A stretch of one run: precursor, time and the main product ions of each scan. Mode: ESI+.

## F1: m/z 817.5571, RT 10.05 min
        mz  intensity
   184.073         12
   189.014          2
   301.141          8
   302.142          3
   413.266        100
   413.332          6
   414.268         31
   415.272          4
   425.298          4
   427.281        100
   428.283         21
   429.242         22
   429.283          6
   429.320          5
   430.242          8
   432.382          9
   445.286          2
   454.288          2
   753.481          3
   814.608          3
   815.507          2

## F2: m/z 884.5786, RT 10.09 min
        mz  intensity
   135.116          5
   172.116          7
   173.132         12
   174.136          4
   184.071          7
   185.134          6
   203.178          5
   212.106         12
   230.120          5
   315.191          4
   413.264         22
   414.273          5
   477.329          4
   491.313          4
   494.306        100
   495.202          5
   495.308         42
   496.306         11
   497.354          6
   609.276          4
   881.555          7
   882.551          6

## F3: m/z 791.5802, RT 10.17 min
        mz  intensity
   104.105          3
   121.066          6
   133.097          3
   184.075         22
   187.113          4
   189.019          3
   197.095          4
   301.140          6
   301.181          3
   399.212          5
   399.319         15
   401.303        100
   402.181          5
   402.305         22
   403.314         11
   404.204          4
   413.266         58
   413.341          6
   414.270         16
   491.321          5
   788.498          4
   788.635          4

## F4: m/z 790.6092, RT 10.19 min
        mz  intensity
   147.115         10
   161.101         10
   184.074         16
   184.117          7
   311.259          7
   394.298          6
   395.309          5
   399.211         19
   399.321         27
   400.327         13
   401.301         51
   402.305          9
   403.189          5
   403.310         10
   413.267        100
   414.267         20
   415.269          7
   775.501          8
   787.474          6
   787.621         10
   788.637          6
   790.611         20

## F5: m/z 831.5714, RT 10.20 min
        mz  intensity
   104.110          5
   135.118          9
   147.082          5
   147.118          5
   184.074         36
   301.142          7
   413.267        100
   414.269         36
   425.246          5
   427.280         19
   428.288          6
   434.313          7
   439.282         19
   440.274          6
   441.297         72
   442.300         21
   443.313          5
   445.331          9
   827.562          5
   828.531          6
   828.641          7
   829.513          6

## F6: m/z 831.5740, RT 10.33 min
        mz  intensity
   189.014          3
   301.141          9
   315.156          4
   413.267        100
   414.270         26
   415.274          4
   439.281          3
   441.298         84
   442.301         22
   443.305          3

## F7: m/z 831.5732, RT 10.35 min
        mz  intensity
   301.142         10
   315.156          3
   413.267        100
   414.270         23
   415.272          4
   439.281          2
   441.298         97
   442.302         30
   443.303          4

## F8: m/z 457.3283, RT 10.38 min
        mz  intensity
   187.143          6
   302.145          6
   413.267         65
   414.270        100
   415.274         18
   416.277          9
   457.326         31

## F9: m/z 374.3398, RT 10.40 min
        mz  intensity
   108.082         12
   374.341        100

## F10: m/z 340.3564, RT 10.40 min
        mz  intensity
   123.113          5
   340.357        100

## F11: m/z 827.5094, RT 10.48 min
        mz  intensity
   149.023          6
   184.073          2
   301.142          8
   315.155          2
   391.286          4
   413.267        100
   414.271          8
   419.313          4
   441.298         95
   442.301         11
   827.508          2

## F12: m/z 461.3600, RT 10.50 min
        mz  intensity
   205.125          8
   459.362          4
   461.360        100

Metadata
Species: Cyanobacteria
Acquired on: maXis
Study: Cyanobacteria Plate 32 33 34
Keywords: cyanobacterial extracts
